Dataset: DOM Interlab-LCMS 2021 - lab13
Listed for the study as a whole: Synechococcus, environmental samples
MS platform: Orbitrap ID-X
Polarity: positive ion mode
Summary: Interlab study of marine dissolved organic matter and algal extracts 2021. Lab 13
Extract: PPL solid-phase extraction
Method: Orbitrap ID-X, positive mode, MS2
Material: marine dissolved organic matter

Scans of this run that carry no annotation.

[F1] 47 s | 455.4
mz = { 81.0, 83.0, 91.1, 165.1, 173.5, 205.2, 206.2, 251.2, 273.2, 274.2, 279.2, 319.3, 320.3, 347.2, 387.3, 414.7 };
h = { 146, 98, 999, 120, 122, 546, 70, 45, 487, 50, 62, 232, 77, 47, 47, 131 };

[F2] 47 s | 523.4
mz = { 81.0, 83.0, 91.1, 97.0, 105.1, 146.8, 165.1, 173.5, 177.2, 205.2, 206.2, 219.1, 221.2, 223.1, 227.2, 267.3, 273.2, 274.2, 279.2, 279.2, 281.2, 289.2, 319.3, 320.3, 337.2, 347.2, 397.2, 523.8 };
h = { 670, 459, 999, 119, 72, 79, 238, 75, 69, 566, 81, 111, 85, 79, 89, 127, 950, 227, 160, 178, 100, 117, 270, 123, 74, 157, 71, 103 };

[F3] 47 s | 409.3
mz = { 81.0, 83.0, 91.1, 97.0, 159.1, 165.1, 173.5, 205.2, 223.1, 225.1, 227.2, 273.2, 274.2 };
h = { 190, 78, 999, 58, 262, 330, 43, 247, 97, 58, 207, 358, 50 };

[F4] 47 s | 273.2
mz = { 81.0, 91.1, 165.1, 173.5, 205.2, 209.2, 250.2, 273.4, 273.4, 273.4 };
h = { 129, 999, 226, 41, 120, 48, 41, 40, 43, 330 };

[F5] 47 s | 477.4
mz = { 81.0, 83.0, 91.1, 97.0, 99.0, 146.9, 165.1, 197.1, 199.1, 223.1, 225.1, 225.1, 233.1, 233.1, 243.1, 245.1, 255.1, 263.2, 273.2, 281.1, 283.1, 291.2, 293.2, 301.2, 341.1, 349.2, 351.2, 409.2 };
h = { 999, 262, 136, 268, 83, 51, 827, 82, 49, 576, 49, 291, 56, 143, 70, 73, 65, 51, 56, 116, 197, 243, 119, 49, 112, 58, 119, 79 };

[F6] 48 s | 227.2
mz = { 81.0, 82.1, 83.0, 85.0, 91.1, 159.1, 162.2, 163.2, 167.1, 173.5, 173.5 };
h = { 42, 73, 49, 118, 999, 67, 53, 45, 53, 119, 50 };

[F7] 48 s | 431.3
mz = { 81.0, 83.0, 139.0, 197.1, 199.1, 255.1, 257.1 };
h = { 999, 187, 97, 229, 166, 139, 175 };

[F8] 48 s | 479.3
mz = { 81.0, 83.0, 97.0, 108.6, 139.6, 141.0, 146.8, 165.1, 173.5, 197.1, 199.1, 201.1, 223.1, 244.3, 245.1, 255.1, 257.1, 259.1, 303.2, 305.3, 305.4, 343.8, 353.2, 354.2, 361.1, 363.4, 411.2, 476.7 };
h = { 999, 381, 78, 60, 53, 74, 67, 412, 96, 91, 131, 51, 56, 96, 71, 88, 62, 128, 55, 73, 110, 53, 397, 58, 52, 785, 63, 52 };

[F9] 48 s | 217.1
mz = { 55.1, 58.1, 69.1, 81.0, 82.1, 83.0, 91.1, 93.2, 97.2, 111.2, 121.2, 125.1, 125.2, 139.2, 153.0, 173.5, 173.5, 194.2, 199.2, 203.3, 217.2, 217.3, 217.3, 217.3, 217.4 };
h = { 60, 63, 68, 999, 290, 47, 193, 54, 104, 53, 55, 111, 63, 67, 44, 70, 82, 42, 289, 62, 50, 797, 376, 281, 51 };

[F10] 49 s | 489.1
mz = { 81.0, 83.0, 139.0, 141.0, 165.1, 173.5, 197.1, 199.1, 255.1, 257.1, 313.4, 327.6, 363.4, 373.1 };
h = { 999, 184, 164, 72, 105, 143, 341, 201, 465, 453, 48, 131, 44, 66 };

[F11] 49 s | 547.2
mz = { 81.0, 83.0, 89.2, 139.0, 146.8, 146.9, 165.1, 171.9, 173.5, 193.2, 197.1, 199.1, 223.1, 255.1, 257.1, 293.1, 295.1, 305.4, 307.2, 311.1, 313.1, 313.1, 313.4, 315.1, 371.1, 373.1, 488.4, 529.0 };
h = { 999, 244, 71, 123, 107, 92, 331, 69, 137, 89, 358, 250, 118, 456, 347, 118, 120, 263, 127, 165, 73, 139, 105, 145, 107, 137, 75, 67 };

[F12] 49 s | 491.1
mz = { 71.0, 74.1, 81.0, 83.0, 104.0, 121.2, 139.0, 157.1, 165.1, 173.5, 178.4, 197.1, 199.1, 217.3, 223.1, 255.1, 257.1, 259.1, 307.2, 310.5, 329.2, 331.9, 347.8, 354.0, 365.2, 365.5, 375.1, 473.7 };
h = { 67, 62, 999, 260, 68, 68, 120, 121, 808, 421, 60, 190, 263, 67, 111, 145, 401, 176, 420, 61, 64, 78, 64, 61, 88, 135, 71, 91 };

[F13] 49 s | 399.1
mz = { 71.2, 81.0, 83.0, 85.2, 101.2, 111.2, 129.2, 144.2, 146.9, 147.2, 157.1, 165.1, 167.1, 173.5, 223.1, 225.1, 245.1, 255.4, 281.1, 283.1, 399.5 };
h = { 91, 203, 78, 40, 98, 96, 146, 45, 41, 86, 78, 999, 56, 40, 391, 155, 48, 50, 95, 108, 56 };

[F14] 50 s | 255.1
mz = { 55.1, 57.1, 81.0, 81.2, 83.1, 85.1, 97.1, 107.2, 128.1, 139.0, 214.3, 214.3, 255.3, 255.3, 255.4 };
h = { 52, 49, 999, 40, 45, 52, 63, 42, 43, 51, 65, 50, 102, 114, 190 };

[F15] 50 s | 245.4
mz = { 72.2, 137.2, 150.2, 151.2, 168.3, 184.3, 186.3, 197.3, 199.3, 209.3, 227.3, 230.3, 245.4, 245.4 };
h = { 77, 53, 27, 27, 17, 41, 389, 20, 30, 58, 16, 192, 999, 22 };

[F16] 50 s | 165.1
mz = { 57.1, 61.1, 63.0, 63.1, 67.1, 71.1, 81.2, 85.1, 93.2, 95.1, 100.1, 101.1, 103.1, 105.2, 109.2, 119.2, 123.2, 137.2, 142.2, 165.1, 165.1, 165.2, 165.2, 165.2, 165.3, 165.3, 165.3, 165.3 };
h = { 62, 230, 101, 133, 83, 89, 78, 75, 49, 59, 97, 160, 128, 59, 58, 107, 80, 116, 70, 999, 169, 47, 284, 722, 165, 326, 81, 63 };

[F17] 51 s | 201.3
mz = { 62.1, 81.2, 95.2, 99.1, 102.2, 116.1, 123.2, 132.1, 137.2, 150.2, 160.1, 165.3, 168.3, 186.3, 201.3, 201.3 };
h = { 34, 65, 55, 32, 88, 69, 41, 140, 104, 73, 36, 45, 33, 786, 999, 35 };

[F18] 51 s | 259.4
mz = { 151.2, 163.2, 170.2, 183.3, 184.3, 185.3, 199.3, 208.3, 212.3, 213.3, 214.3, 223.3, 241.4, 244.3, 259.4, 259.4 };
h = { 20, 13, 14, 11, 247, 51, 15, 13, 36, 106, 13, 44, 10, 253, 999, 10 };

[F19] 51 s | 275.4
mz = { 140.2, 152.2, 167.2, 184.2, 200.3, 201.3, 211.3, 212.3, 212.3, 213.3, 227.3, 228.3, 229.3, 239.3, 260.4, 275.3, 275.4, 275.4 };
h = { 15, 20, 47, 14, 143, 21, 27, 9, 16, 34, 35, 24, 49, 17, 178, 20, 999, 15 };

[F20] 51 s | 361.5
mz = { 184.3, 213.3, 244.3, 268.4, 269.4, 270.4, 286.4, 287.4, 293.4, 296.4, 297.4, 315.4, 328.5, 331.5, 346.5, 361.5 };
h = { 27, 15, 39, 48, 224, 21, 14, 17, 19, 72, 23, 28, 93, 22, 57, 999 };

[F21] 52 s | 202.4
mz = { 57.1, 62.1, 84.2, 85.1, 102.2, 123.2, 202.4 };
h = { 34, 225, 31, 67, 582, 32, 999 };

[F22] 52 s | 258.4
mz = { 104.2, 151.2, 153.2, 163.2, 173.5, 184.3, 185.3, 199.3, 212.3, 213.3, 214.3, 217.3, 223.3, 244.3, 258.4, 258.4 };
h = { 175, 65, 52, 61, 65, 848, 168, 75, 128, 411, 50, 311, 185, 999, 588, 87 };

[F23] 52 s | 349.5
mz = { 85.1, 97.1, 126.2, 134.2, 135.2, 138.2, 180.2, 181.2, 194.3, 203.3, 211.3, 235.3, 257.4, 290.4, 316.4, 317.4, 331.5, 334.5, 349.4, 349.5, 349.5, 349.5 };
h = { 21, 21, 46, 30, 31, 72, 34, 24, 36, 18, 31, 39, 50, 52, 52, 29, 80, 36, 18, 895, 999, 158 };

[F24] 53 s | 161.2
mz = { 61.1, 71.1, 99.1, 161.2 };
h = { 284, 676, 999, 959 };

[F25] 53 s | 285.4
mz = { 138.2, 178.3, 195.3, 197.3, 210.3, 224.3, 225.3, 226.4, 239.3, 239.4, 244.3, 252.4, 253.4, 270.4, 285.4, 285.5 };
h = { 17, 14, 25, 205, 27, 105, 112, 52, 153, 85, 23, 123, 28, 170, 999, 12 };

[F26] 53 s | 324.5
mz = { 69.1, 74.1, 81.1, 85.1, 87.1, 88.2, 97.1, 98.2, 109.1, 115.2, 116.2, 118.2, 121.1, 123.2, 127.2, 130.2, 139.2, 144.2, 145.2, 146.2, 160.3, 169.2, 274.4, 288.4, 292.4, 306.5, 324.5, 324.5 };
h = { 47, 167, 48, 246, 132, 99, 97, 103, 33, 46, 79, 85, 30, 30, 93, 405, 59, 88, 65, 135, 194, 33, 143, 95, 361, 547, 999, 146 };

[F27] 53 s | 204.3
mz = { 60.1, 69.1, 81.1, 84.1, 85.1, 96.1, 97.1, 98.2, 109.1, 126.2, 127.2, 138.2, 144.2, 168.2, 186.3, 204.3, 204.3, 204.3, 204.3, 204.4 };
h = { 87, 65, 46, 469, 73, 209, 101, 175, 64, 580, 48, 999, 469, 98, 100, 65, 60, 81, 43, 41 };

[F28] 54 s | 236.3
mz = { 58.1, 60.1, 84.1, 96.1, 97.1, 98.2, 109.1, 126.2, 138.2, 144.2, 168.2, 186.3, 204.3, 236.3, 236.3, 236.4, 236.4, 236.4 };
h = { 74, 75, 426, 138, 69, 140, 37, 687, 877, 335, 192, 212, 213, 102, 68, 345, 999, 166 };

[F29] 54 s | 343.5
mz = { 61.1, 69.1, 73.1, 85.1, 87.1, 91.1, 97.1, 105.1, 115.2, 127.2, 133.2, 145.2, 163.2, 163.2, 173.5, 247.4, 253.4, 255.3, 282.4, 283.4, 284.4, 297.4, 297.4, 310.4, 328.5, 343.5 };
h = { 19, 14, 41, 82, 34, 15, 43, 20, 38, 37, 31, 43, 41, 31, 34, 25, 34, 48, 53, 52, 26, 109, 73, 70, 93, 999 };

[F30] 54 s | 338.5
mz = { 74.1, 81.1, 85.1, 88.2, 97.1, 98.2, 115.2, 118.2, 127.2, 130.2, 132.2, 139.2, 142.2, 144.2, 160.3, 174.3, 192.3, 306.5, 320.5, 338.5, 338.5, 338.5 };
h = { 189, 33, 141, 220, 82, 137, 33, 201, 35, 82, 98, 40, 93, 130, 489, 338, 168, 199, 172, 232, 273, 999 };

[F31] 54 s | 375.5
mz = { 85.1, 97.1, 98.1, 127.2, 128.2, 135.2, 138.2, 145.2, 154.2, 244.3, 245.4, 256.4, 257.4, 310.4, 311.4, 312.2, 315.4, 316.4, 331.5, 332.5, 342.5, 358.5, 360.5, 375.5, 375.5, 375.5 };
h = { 39, 14, 15, 21, 14, 12, 61, 29, 13, 30, 24, 26, 55, 50, 32, 15, 42, 83, 151, 26, 35, 38, 35, 30, 61, 999 };

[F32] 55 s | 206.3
mz = { 69.1, 74.1, 84.1, 85.1, 88.2, 97.1, 98.2, 100.2, 112.2, 115.2, 116.2, 128.2, 132.2, 142.2, 174.3, 188.3, 206.3, 206.3, 206.3, 206.4 };
h = { 101, 191, 120, 118, 341, 85, 235, 118, 191, 49, 174, 133, 106, 145, 516, 140, 107, 746, 999, 139 };

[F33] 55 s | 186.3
mz = { 60.1, 69.1, 70.1, 80.1, 81.1, 84.1, 96.1, 97.1, 98.2, 108.2, 109.1, 126.2, 127.2, 138.2, 144.2, 168.2, 186.3, 186.3, 186.4 };
h = { 90, 66, 45, 53, 75, 147, 298, 115, 298, 43, 79, 404, 44, 999, 604, 126, 278, 126, 52 };

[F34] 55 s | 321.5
mz = { 85.1, 111.2, 135.2, 149.2, 154.2, 162.3, 180.2, 193.3, 194.3, 195.3, 235.3, 257.1, 262.4, 271.4, 285.4, 289.4, 303.5, 304.4, 321.4, 321.5, 321.5 };
h = { 68, 92, 97, 46, 58, 237, 90, 110, 165, 103, 128, 65, 107, 85, 91, 140, 335, 102, 198, 222, 999 };

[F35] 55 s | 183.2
mz = { 57.0, 73.0, 91.0, 95.2, 114.1, 119.1, 123.2, 132.1, 142.1, 155.1, 160.1 };
h = { 135, 206, 113, 55, 999, 138, 94, 560, 125, 86, 204 };

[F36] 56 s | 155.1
mz = { 73.0, 73.1, 91.0, 95.1, 109.1, 114.1, 114.2, 132.1, 155.1, 155.3 };
h = { 863, 43, 834, 44, 201, 999, 125, 657, 84, 68 };

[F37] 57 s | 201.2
mz = { 57.0, 81.2, 95.2, 114.1, 116.1, 123.2, 132.1, 134.1, 150.1, 151.2, 160.1, 178.2, 186.3, 201.3, 201.3 };
h = { 45, 70, 60, 111, 408, 78, 999, 43, 203, 56, 286, 96, 78, 105, 44 };

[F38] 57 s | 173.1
mz = { 56.0, 67.1, 71.0, 71.1, 73.0, 79.1, 81.2, 83.1, 85.1, 91.0, 91.0, 95.1, 99.1, 109.0, 109.2, 114.1, 115.1, 122.1, 127.1, 132.1, 132.1, 146.8, 150.1, 150.1, 150.2, 155.1, 173.2, 173.3 };
h = { 115, 111, 50, 62, 216, 55, 61, 66, 108, 999, 157, 97, 428, 173, 86, 318, 181, 85, 70, 617, 854, 60, 767, 129, 58, 112, 96, 131 };

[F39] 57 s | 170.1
mz = { 55.1, 56.0, 60.1, 82.1, 83.1, 84.1, 86.1, 93.1, 97.1, 98.2, 110.2, 111.2, 115.1, 126.2, 128.2, 129.1, 138.1, 147.1, 170.2, 170.3, 170.3, 170.3 };
h = { 131, 347, 74, 188, 505, 287, 107, 96, 50, 65, 213, 474, 999, 57, 656, 375, 119, 260, 125, 331, 137, 60 };

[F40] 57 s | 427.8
mz = { 71.2, 83.1, 85.2, 99.2, 101.2, 111.2, 129.2, 130.2, 147.2, 173.5, 219.5, 232.3, 269.5, 270.5, 284.1, 287.5, 317.7, 364.2 };
h = { 743, 64, 705, 61, 553, 667, 999, 42, 641, 141, 50, 41, 404, 55, 281, 61, 40, 73 };

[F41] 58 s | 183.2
mz = { 55.1, 55.1, 57.1, 67.1, 79.1, 81.2, 83.1, 85.0, 93.2, 97.2, 103.1, 107.2, 111.2, 117.1, 118.1, 121.1, 121.1, 121.2, 125.2, 140.1, 144.1, 144.1, 149.2, 153.2, 162.1, 162.2, 167.3, 173.5 };
h = { 65, 198, 121, 106, 174, 135, 110, 999, 162, 412, 187, 201, 216, 408, 603, 210, 98, 169, 402, 84, 113, 145, 165, 183, 77, 77, 237, 148 };

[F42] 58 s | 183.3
mz = { 57.0, 73.0, 91.0, 98.1, 114.1, 119.1, 123.2, 132.1, 142.1, 160.1 };
h = { 145, 112, 92, 51, 999, 69, 49, 179, 169, 75 };

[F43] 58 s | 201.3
mz = { 81.2, 95.2, 114.1, 116.1, 123.2, 132.1, 134.1, 150.1, 160.1, 178.2, 186.3, 201.3 };
h = { 69, 51, 108, 406, 50, 999, 49, 186, 287, 80, 47, 61 };

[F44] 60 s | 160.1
mz = { 56.1, 57.0, 59.1, 60.1, 72.1, 73.0, 74.1, 83.1, 84.1, 86.1, 91.0, 98.2, 100.2, 101.2, 109.1, 114.1, 116.1, 132.1, 134.1, 142.2, 150.1, 155.1, 160.1, 160.3 };
h = { 48, 142, 66, 117, 62, 258, 123, 58, 109, 100, 150, 46, 45, 55, 42, 441, 76, 999, 43, 47, 513, 55, 49, 124 };

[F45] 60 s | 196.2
mz = { 73.0, 91.0, 114.1, 132.1 };
h = { 378, 219, 999, 264 };

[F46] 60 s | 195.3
mz = { 67.1, 73.0, 74.0, 81.2, 91.0, 92.0, 93.2, 95.1, 95.2, 109.2, 114.1, 115.1, 115.1, 119.2, 123.2, 132.1, 133.1, 133.1, 133.2, 135.1, 137.2, 137.2, 139.2, 156.1, 165.3, 173.5, 179.3, 179.3 };
h = { 128, 431, 107, 153, 256, 79, 84, 98, 188, 169, 999, 267, 230, 176, 389, 213, 84, 69, 97, 75, 91, 180, 94, 68, 181, 88, 90, 153 };

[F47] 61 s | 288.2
mz = { 60.1, 60.1, 70.1, 84.2, 112.2, 121.1, 121.9, 126.2, 138.2, 167.2, 173.5, 175.3, 181.1, 181.2, 209.1, 227.1, 237.1, 250.2, 255.1, 265.1, 271.4, 283.2, 287.9, 288.4, 288.4, 288.4, 288.5, 288.5 };
h = { 78, 109, 418, 68, 87, 162, 44, 78, 82, 71, 145, 289, 73, 83, 192, 999, 58, 64, 270, 130, 112, 332, 99, 126, 141, 115, 215, 779 };

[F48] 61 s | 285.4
mz = { 60.1, 69.1, 70.1, 83.1, 97.1, 110.2, 111.2, 121.1, 126.2, 128.2, 150.2, 152.2, 170.2, 173.5, 181.1, 191.1, 209.1, 209.3, 227.1, 227.3, 228.3, 237.1, 247.1, 255.1, 265.1, 269.4, 272.4 };
h = { 104, 72, 157, 151, 118, 131, 247, 121, 126, 111, 124, 106, 159, 256, 101, 127, 999, 146, 311, 148, 213, 251, 96, 111, 391, 169, 139 };

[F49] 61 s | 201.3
mz = { 57.0, 81.2, 95.2, 114.1, 116.1, 123.2, 132.1, 134.1, 150.1, 160.1, 178.2 };
h = { 44, 48, 41, 114, 422, 45, 999, 48, 214, 289, 98 };

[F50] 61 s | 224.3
mz = { 57.0, 58.1, 73.0, 79.1, 91.0, 93.2, 114.1, 121.2, 132.1, 142.1, 155.1, 156.1, 160.1, 165.2, 178.1, 183.2, 224.3, 224.4, 224.4 };
h = { 67, 53, 103, 77, 63, 252, 999, 85, 529, 340, 52, 67, 574, 149, 44, 52, 59, 504, 68 };

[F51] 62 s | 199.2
mz = { 55.1, 74.2, 79.1, 82.1, 93.2, 100.2, 107.1, 111.2, 112.1, 114.1, 121.2, 125.1, 130.1, 139.2, 139.2, 139.2, 148.1, 158.1, 167.2, 173.5, 181.3, 199.3, 199.3, 199.3, 199.4 };
h = { 184, 999, 198, 206, 234, 275, 112, 220, 163, 431, 243, 137, 909, 126, 505, 245, 306, 377, 326, 198, 204, 482, 196, 540, 382 };
